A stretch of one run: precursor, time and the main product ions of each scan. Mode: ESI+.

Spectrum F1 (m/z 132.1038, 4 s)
ProductMz;abundance
52.031;5.65
55.934;6.63
55.958;3.14
58.065;100.00
59.073;4.98
60.079;11.91
62.980;7.21
77.036;6.93

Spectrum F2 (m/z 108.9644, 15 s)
ProductMz;abundance
55.932;26.83
63.965;100.00
64.967;41.48
65.963;41.94
67.043;28.42
68.992;4.53

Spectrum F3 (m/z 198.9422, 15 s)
ProductMz;abundance
58.062;22.18
64.971;12.04
69.034;12.12
69.986;14.61
70.064;29.64
71.067;19.26
78.032;11.91
80.951;18.90
82.052;7.40
83.981;3.43
84.085;10.83
84.959;100.00
85.963;11.57
98.064;7.80
98.939;4.86
99.042;6.66
108.963;11.60
124.038;11.43
171.090;16.52

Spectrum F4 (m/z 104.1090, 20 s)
ProductMz;abundance
50.014;6.32
51.017;22.05
52.022;8.61
58.060;100.00
59.029;3.10
60.074;4.91
75.013;8.13

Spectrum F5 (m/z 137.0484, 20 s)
ProductMz;abundance
52.025;7.18
55.024;70.02
55.048;3.64
57.015;4.47
58.947;100.00
59.949;18.88
60.945;29.13
60.980;47.95
61.945;8.56
63.015;13.37
65.007;10.81
65.034;12.47
66.011;7.15
67.022;23.38
67.047;6.81
70.060;6.81
77.029;6.18
78.024;9.71
82.029;5.07
83.035;7.37
88.983;3.77
90.954;4.08
92.014;9.53
93.017;7.34
94.032;11.41
110.023;6.22
119.023;7.07
120.030;5.88

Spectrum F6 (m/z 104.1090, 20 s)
ProductMz;abundance
50.009;6.47
51.018;33.98
58.059;100.00
63.992;3.14
74.913;6.67
80.041;6.35

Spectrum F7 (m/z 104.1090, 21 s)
ProductMz;abundance
50.009;8.86
51.018;58.79
55.929;6.48
56.044;10.16
58.060;100.00
59.066;24.17
60.075;5.12
66.013;3.35
74.913;6.65
77.029;4.54

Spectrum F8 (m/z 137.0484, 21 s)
ProductMz;abundance
51.018;6.49
53.032;6.16
55.024;71.53
58.947;100.00
59.004;4.20
59.946;17.71
60.944;95.65
60.980;55.03
61.003;3.70
61.943;3.07
65.008;10.60
65.032;11.43
67.022;23.54
70.055;4.73
74.924;7.61
75.949;6.88
78.028;4.66
79.033;11.38
80.040;4.95
87.945;3.08
92.019;7.86
93.000;4.63
93.015;10.02
94.050;6.04
110.021;12.10
119.022;5.58

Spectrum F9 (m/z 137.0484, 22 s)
ProductMz;abundance
51.026;5.47
52.037;4.10
53.018;5.98
55.032;95.02
56.016;7.94
56.038;4.61
57.937;4.75
58.957;100.00
59.958;8.88
60.955;46.34
60.990;81.79
61.014;9.08
65.018;28.34
65.043;6.44
66.025;5.25
67.034;21.07
77.015;4.79
78.039;15.87
82.045;19.75
88.997;7.51
92.029;20.96
93.016;4.53
93.032;10.21
94.042;6.93
95.045;6.79
105.976;3.74
110.039;14.00
119.044;8.86

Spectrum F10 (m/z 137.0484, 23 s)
ProductMz;abundance
51.020;6.71
52.025;8.40
53.034;17.60
55.024;100.00
58.947;63.18
59.947;10.13
59.971;6.12
60.944;48.00
60.980;44.09
65.006;19.17
65.032;17.54
67.022;36.87
67.049;7.87
77.019;8.84
77.031;7.25
78.026;11.40
79.032;7.18
82.033;13.59
88.925;7.24
92.014;8.20
92.041;3.95
93.016;9.15
93.051;3.89
94.027;9.80
94.053;5.92
95.036;8.04
110.022;20.14
119.027;10.22

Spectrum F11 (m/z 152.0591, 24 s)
ProductMz;abundance
53.008;54.00
53.032;14.58
54.019;6.04
55.023;100.00
55.047;12.22
57.038;6.73
58.989;15.59
68.016;15.61
68.042;9.67
69.964;6.09
73.997;6.32
74.922;4.89
80.016;42.63
80.042;20.50
82.032;18.04
82.060;5.93
83.053;4.78
84.071;4.21
90.895;23.79
92.995;11.78
101.028;18.07
108.065;5.49
110.023;39.38
111.020;9.16
126.021;6.53
134.077;11.74
135.011;20.61
136.012;6.24

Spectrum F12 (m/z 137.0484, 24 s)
ProductMz;abundance
51.017;13.77
52.026;15.16
53.008;16.43
53.034;13.70
54.028;32.03
55.024;100.00
55.034;55.76
60.979;44.26
62.984;10.27
65.006;12.08
65.031;7.39
67.022;31.20
68.044;7.39
69.054;17.54
70.058;55.13
78.026;21.45
80.025;8.61
82.031;50.98
92.014;9.25
92.039;21.84
93.019;9.63
93.046;7.60
94.027;7.89
94.053;18.42
97.051;9.94
110.023;16.91
111.023;14.20
119.020;8.33

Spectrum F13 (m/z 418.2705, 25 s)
ProductMz;abundance
72.083;4.09
88.109;3.66
131.036;4.69
151.085;3.58
185.098;3.21
204.177;4.49
242.134;6.35
278.129;5.20
284.077;6.33
330.258;7.45
331.247;6.93
374.280;100.00
375.281;19.19
376.252;4.85
377.286;4.23
418.270;62.16

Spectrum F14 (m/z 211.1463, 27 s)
ProductMz;abundance
54.031;14.04
55.044;60.01
56.045;23.88
57.057;7.51
67.041;35.94
70.054;23.36
81.030;8.00
82.051;100.00
83.038;24.16
83.060;8.49
93.042;7.54
99.072;10.08
99.082;10.27
100.063;12.74
110.080;8.05
111.076;10.88
112.061;6.56
112.086;23.99
113.049;8.79
120.070;7.48
122.083;9.60
125.094;41.97
126.101;15.84
137.092;25.66
148.102;7.85
165.122;25.90
166.067;16.67
193.116;16.61

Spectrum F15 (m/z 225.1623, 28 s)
ProductMz;abundance
54.023;14.34
55.043;64.94
56.038;31.10
58.056;10.78
70.056;11.85
71.049;13.45
72.057;19.19
72.065;11.27
81.062;11.72
82.054;100.00
83.058;12.56
84.068;18.62
86.081;12.30
93.046;11.73
96.066;16.61
97.062;13.21
98.071;36.91
99.080;14.01
100.066;19.34
110.084;12.48
111.077;50.29
112.087;48.78
121.051;12.87
125.093;79.39
136.099;16.66
138.077;62.16
166.107;34.55
179.142;14.82

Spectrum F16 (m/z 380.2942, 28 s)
ProductMz;abundance
55.048;26.71
70.057;27.61
71.041;27.39
91.043;20.39
93.059;23.27
95.072;18.53
105.057;19.12
109.091;26.71
131.071;23.65
144.077;14.81
145.084;47.97
157.080;33.37
159.096;29.08
162.091;14.72
169.088;19.25
171.094;27.69
173.111;21.48
183.093;15.77
187.126;19.85
197.107;29.76
198.103;17.58
199.124;100.00
200.129;24.56
201.138;31.88
213.136;25.85
267.177;16.74
268.180;19.40
302.208;59.81

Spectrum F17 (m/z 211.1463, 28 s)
ProductMz;abundance
54.030;13.81
55.049;77.49
56.043;45.92
57.025;25.73
67.048;12.74
68.041;12.45
70.057;12.52
82.057;93.99
83.039;40.16
83.063;14.86
84.072;24.12
96.074;11.33
97.064;44.92
98.072;22.91
99.080;32.71
111.080;32.10
112.085;25.22
120.067;22.60
126.101;47.14
128.046;17.41
134.040;16.21
134.078;12.81
148.064;14.37
165.119;100.00
166.119;13.13
175.101;12.07
183.127;11.24
193.106;67.87

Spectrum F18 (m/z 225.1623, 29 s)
ProductMz;abundance
54.024;33.98
55.008;11.65
55.043;74.37
56.043;31.37
69.048;11.78
70.039;18.62
81.056;13.57
82.054;100.00
83.036;12.63
84.070;12.70
97.066;11.38
98.071;21.48
100.062;17.82
104.025;11.05
104.989;9.74
108.072;17.55
110.087;11.06
111.078;28.59
120.069;22.36
122.083;15.50
125.094;62.74
126.102;16.04
137.069;13.50
138.079;99.71
138.114;17.46
139.078;14.01
154.111;14.79
166.111;26.61

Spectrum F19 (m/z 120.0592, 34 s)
ProductMz;abundance
50.008;11.79
51.017;41.21
52.020;7.28
53.032;6.70
55.011;7.17
55.927;4.05
65.033;100.00
65.065;4.20
66.035;10.02
67.021;6.15
74.008;3.74
76.017;4.73
77.033;31.69
79.047;10.92
80.040;4.68
91.046;53.22
92.049;6.00
94.032;17.59
103.043;8.55
106.051;5.88

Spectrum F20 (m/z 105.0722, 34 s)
ProductMz;abundance
50.010;10.53
51.018;100.00
52.021;5.03
77.033;24.18

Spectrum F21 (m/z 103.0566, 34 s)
ProductMz;abundance
50.010;10.25
51.018;100.00
52.021;3.13
77.033;22.17

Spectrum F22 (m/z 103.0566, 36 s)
ProductMz;abundance
50.017;12.37
51.025;100.00
77.041;23.94

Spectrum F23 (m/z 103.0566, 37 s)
ProductMz;abundance
50.018;11.96
51.027;100.00
52.029;3.89
77.043;21.58

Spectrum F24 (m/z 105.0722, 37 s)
ProductMz;abundance
50.018;12.72
51.027;100.00
77.043;24.54

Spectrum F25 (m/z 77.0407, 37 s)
ProductMz;abundance
50.018;69.92
51.026;100.00
52.029;13.71
53.041;4.86
63.025;7.49
64.001;14.21
74.018;3.84
75.025;4.85
77.041;6.88

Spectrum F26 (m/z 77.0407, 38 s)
ProductMz;abundance
50.015;44.46
51.022;100.00
52.025;9.84
53.036;5.99
61.005;3.12
63.020;4.66
63.997;3.37
77.037;11.69

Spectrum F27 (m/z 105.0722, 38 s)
ProductMz;abundance
50.017;11.10
51.025;100.00
52.029;4.94
77.041;18.54

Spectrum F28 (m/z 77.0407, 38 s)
ProductMz;abundance
50.017;74.61
51.025;100.00
52.031;3.57
53.042;4.63
74.017;14.34

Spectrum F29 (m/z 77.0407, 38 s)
ProductMz;abundance
50.016;98.00
51.025;100.00
52.029;5.93
53.042;5.88
62.993;11.54
64.000;9.00
68.951;11.27
73.007;5.65
74.015;9.46
75.022;4.83
77.039;11.32

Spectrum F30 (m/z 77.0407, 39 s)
ProductMz;abundance
50.016;58.89
51.024;100.00
52.028;12.71
53.040;10.52
60.989;3.29
62.991;7.97
63.020;3.49
63.998;4.11
65.003;3.51
73.008;4.33

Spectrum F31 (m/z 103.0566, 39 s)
ProductMz;abundance
50.017;10.24
51.025;100.00
52.028;4.32
77.041;21.12

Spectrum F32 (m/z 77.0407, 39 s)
ProductMz;abundance
50.015;44.46
51.022;100.00
52.027;4.28
53.038;22.67
63.996;4.82
64.024;3.76
74.013;4.38

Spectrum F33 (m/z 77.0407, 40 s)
ProductMz;abundance
50.015;42.72
51.023;100.00
52.034;3.91
53.038;33.86
61.007;6.91
62.019;3.23
62.991;26.66
63.021;6.52
63.997;20.47
73.001;4.40
74.016;5.08
77.041;12.52

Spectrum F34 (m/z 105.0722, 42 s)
ProductMz;abundance
50.016;10.94
51.022;100.00
52.025;9.19
77.038;45.51

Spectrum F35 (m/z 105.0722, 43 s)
ProductMz;abundance
50.013;16.59
51.022;100.00
52.025;5.58
53.029;5.55
77.037;32.18
78.043;6.59

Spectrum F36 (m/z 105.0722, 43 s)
ProductMz;abundance
50.016;23.99
51.023;100.00
52.027;9.49
77.040;34.59
89.035;5.11

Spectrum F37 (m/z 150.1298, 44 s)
ProductMz;abundance
53.040;53.56
54.043;34.23
59.932;3.50
68.013;36.25
68.945;12.11
70.975;22.74
74.936;5.00
80.052;100.00
81.052;6.30
83.073;31.03
90.904;25.05
93.058;9.80
95.026;21.02
106.066;9.97
107.065;11.42
110.033;16.21
112.108;8.42
137.083;3.91
137.106;9.92

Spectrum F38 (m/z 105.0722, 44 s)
ProductMz;abundance
50.017;11.38
51.025;100.00
52.030;5.62
53.042;4.23
60.988;5.12
62.985;3.66
65.042;6.16
74.924;3.06
77.041;36.04
78.043;11.00

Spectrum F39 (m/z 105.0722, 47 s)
ProductMz;abundance
50.014;20.90
51.022;100.00
52.026;15.05
77.038;38.96

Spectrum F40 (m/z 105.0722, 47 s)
ProductMz;abundance
50.013;5.26
51.021;100.00
52.025;5.60
60.984;11.67
76.033;8.41
77.036;38.33
78.040;4.22
103.052;8.17

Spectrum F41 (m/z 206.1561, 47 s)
ProductMz;abundance
55.051;3.96
56.960;4.92
72.933;4.58
78.030;3.75
79.030;5.49
80.047;3.73
81.041;3.02
91.055;3.05
94.073;3.98
107.067;4.04
108.076;4.68
118.062;6.04
134.094;7.62
145.084;4.52
145.883;4.03
147.064;11.99
148.107;5.30
157.091;3.43
163.097;4.37
163.135;5.11
173.110;3.35
174.090;4.41
174.125;4.52
175.096;14.04
188.149;4.88
190.119;100.00
191.125;16.39
192.132;4.71

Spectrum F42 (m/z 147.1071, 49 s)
ProductMz;abundance
51.022;14.73
56.048;9.79
58.062;5.47
65.038;53.22
66.039;8.64
77.013;6.36
77.037;62.26
78.046;43.60
79.046;8.40
81.057;11.06
89.038;24.33
90.044;10.08
91.054;100.00
92.056;32.96
102.044;7.89
103.052;42.50
105.067;17.52
108.044;5.06
115.051;11.63
116.046;15.86
117.063;6.41
128.049;6.29
130.062;40.58
131.069;13.42
132.070;9.36
135.105;5.21
143.068;5.20
144.080;28.22

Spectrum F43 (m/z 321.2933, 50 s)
ProductMz;abundance
55.014;66.36
67.010;20.12
69.025;52.49
70.022;28.00
71.005;40.14
72.036;90.48
81.023;70.95
83.003;25.78
83.039;17.68
84.035;54.59
91.007;19.67
95.039;38.38
105.021;58.20
107.036;61.87
109.051;47.22
119.035;65.53
121.053;41.02
124.062;53.81
131.033;44.04
142.069;100.00
143.072;23.43
144.041;25.27
145.048;39.26
157.050;27.32
159.065;78.86
160.063;19.93
201.112;21.70
215.124;20.80

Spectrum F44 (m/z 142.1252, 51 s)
ProductMz;abundance
50.983;65.04
53.000;27.49
55.013;100.00
56.012;20.32
57.016;29.30
58.023;19.90
64.996;86.91
67.010;28.74
70.021;19.29
71.006;20.76
72.012;14.40
72.037;13.21
76.994;34.03
79.008;20.26
82.021;31.49
84.036;28.74
85.037;8.80
88.991;21.79
90.002;25.34
91.006;17.81
101.995;14.59
105.020;26.32
115.007;51.51
116.006;14.20
117.003;21.28
127.004;30.66
128.010;39.40
129.021;27.86

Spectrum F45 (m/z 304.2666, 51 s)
ProductMz;abundance
55.014;31.23
57.028;14.54
67.011;30.22
71.006;42.55
79.008;23.08
81.024;46.04
82.027;15.54
84.041;16.47
91.007;36.47
93.022;31.27
95.038;19.76
105.022;100.00
107.037;51.22
109.054;17.40
117.024;28.12
119.036;68.90
121.052;27.29
131.034;36.96
132.036;23.55
143.037;25.83
144.041;41.16
145.048;24.57
146.051;15.21
147.063;18.73
159.063;39.18
161.083;17.83
173.081;20.90
174.084;16.37

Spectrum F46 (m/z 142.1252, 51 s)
ProductMz;abundance
50.956;17.97
50.984;36.74
53.002;9.16
55.017;5.88
56.010;12.71
57.017;17.22
57.026;5.99
64.996;45.48
66.998;14.25
70.020;23.89
73.971;8.97
76.993;100.00
78.001;21.24
79.009;18.07
80.004;10.46
84.035;33.94
88.991;15.50
90.005;10.94
91.009;21.11
95.000;5.20
98.047;34.38
100.990;10.39
105.023;28.17
115.006;55.71
116.010;14.15
127.002;25.88
128.012;34.94
129.011;24.23

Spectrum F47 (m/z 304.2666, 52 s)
ProductMz;abundance
55.014;32.52
69.028;19.76
71.003;19.15
72.039;32.79
79.011;34.62
81.025;46.12
83.042;22.97
93.024;74.66
95.039;23.99
105.022;99.02
109.052;40.45
117.018;20.54
119.037;100.00
131.035;60.55
138.075;16.50
142.025;12.74
143.031;24.46
144.039;26.20
145.050;31.74
145.065;12.56
147.064;17.08
157.046;34.81
159.064;94.24
160.071;15.20
164.014;12.34
199.093;14.75
213.105;20.46
215.120;14.10

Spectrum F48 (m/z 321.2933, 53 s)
ProductMz;abundance
55.013;12.79
70.023;45.63
71.006;97.22
72.037;31.54
81.024;70.07
82.028;25.61
83.003;21.63
84.034;60.50
85.036;23.41
93.023;40.43
97.051;17.91
105.022;21.07
106.028;22.77
107.034;72.02
119.038;60.16
121.049;22.22
124.063;32.57
125.044;100.00
131.034;39.79
142.070;48.14
143.034;35.64
145.046;43.26
146.052;15.45
148.070;13.54
159.063;81.64
160.068;31.71
171.061;28.08
215.121;33.30

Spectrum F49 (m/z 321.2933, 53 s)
ProductMz;abundance
54.977;11.72
55.014;26.56
67.011;23.93
70.021;25.27
71.007;21.74
72.037;36.52
79.011;21.74
81.025;38.33
82.022;29.83
83.041;25.24
84.035;55.86
91.006;16.52
93.024;26.81
95.038;20.83
107.037;44.65
115.044;12.05
119.040;30.40
121.051;15.76
124.062;16.06
125.044;19.27
126.016;18.27
136.059;12.32
142.070;100.00
143.064;15.59
145.049;13.95
159.061;87.74
173.078;29.54
215.127;17.63

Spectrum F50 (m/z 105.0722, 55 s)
ProductMz;abundance
50.013;11.42
51.022;100.00
60.986;3.10
77.037;33.15
78.043;5.58

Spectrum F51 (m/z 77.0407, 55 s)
ProductMz;abundance
50.014;42.14
51.023;100.00
53.039;6.67
62.989;37.79
63.998;62.35
74.918;4.08

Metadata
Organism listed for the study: Marine sponges, algae and tunicates
Study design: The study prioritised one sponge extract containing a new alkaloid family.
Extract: n-BuOH partition of EtOH extract
Method: UPLC-QTOF MS/MS, Agilent 6545
Material: marine sponge n-BuOH extract
Dataset: Marine Specimens Lab
